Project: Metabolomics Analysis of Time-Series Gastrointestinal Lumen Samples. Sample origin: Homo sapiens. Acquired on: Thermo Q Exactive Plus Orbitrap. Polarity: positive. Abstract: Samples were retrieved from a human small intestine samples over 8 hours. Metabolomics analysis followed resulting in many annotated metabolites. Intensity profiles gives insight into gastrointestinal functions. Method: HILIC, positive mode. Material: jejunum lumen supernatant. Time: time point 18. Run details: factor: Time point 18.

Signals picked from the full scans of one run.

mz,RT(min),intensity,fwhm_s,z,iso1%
141.9838,9.84,1.8e5,6,-,-
184.9861,9.85,1.9e6,5,1,6
232.1414,9.85,2.7e5,6,-,-
365.1064,9.87,9.5e5,14,-,-
77.0387,9.87,1.8e6,8,-,-
465.1952,9.87,1.9e5,2,-,-
494.8129,9.87,1.8e5,14,-,-
102.1280,9.89,2.0e6,10,1,9
75.1002,9.89,1.1e6,4,-,-
214.1446,9.89,5.0e5,5,-,-
204.1348,9.90,3.3e5,3,-,-
118.0654,9.91,2.2e6,13,-,-
270.1205,9.91,2.9e5,7,-,-
380.1326,9.91,2.2e5,2,-,-
357.0569,9.92,5.2e5,2,-,-
95.0494,9.93,6.2e5,53,-,-
88.1123,9.93,6.2e5,4,-,-
262.1518,9.93,6.0e5,3,-,-
276.1563,9.93,3.5e5,3,-,-
61.0400,9.93,2.6e5,18,-,-
116.1073,9.94,8.1e5,4,-,-
289.1627,9.94,6.7e5,3,-,-
634.2208,9.94,4.2e5,2,1,24
656.2027,9.94,4.1e5,2,1,30
303.1787,9.94,2.5e5,2,-,-
275.1722,9.94,2.1e5,3,-,-
391.2854,9.94,2.0e5,30,-,-
90.0916,9.95,2.1e6,8,-,-
88.1123,9.97,5.8e5,2,-,-
214.1444,9.97,5.0e5,4,-,-
234.1455,9.97,4.5e5,3,-,-
261.1566,9.97,3.8e5,6,-,-
608.3163,10.00,2.8e5,3,2,47
122.0968,10.01,8.1e5,54,-,-
262.1407,10.01,3.0e5,4,-,-
77.0387,10.02,1.9e6,5,-,-
116.1073,10.02,7.7e5,2,-,-
214.0335,10.02,6.9e5,22,-,-
105.0450,10.02,2.4e5,47,-,-
139.1234,10.02,1.4e6,11,-,-
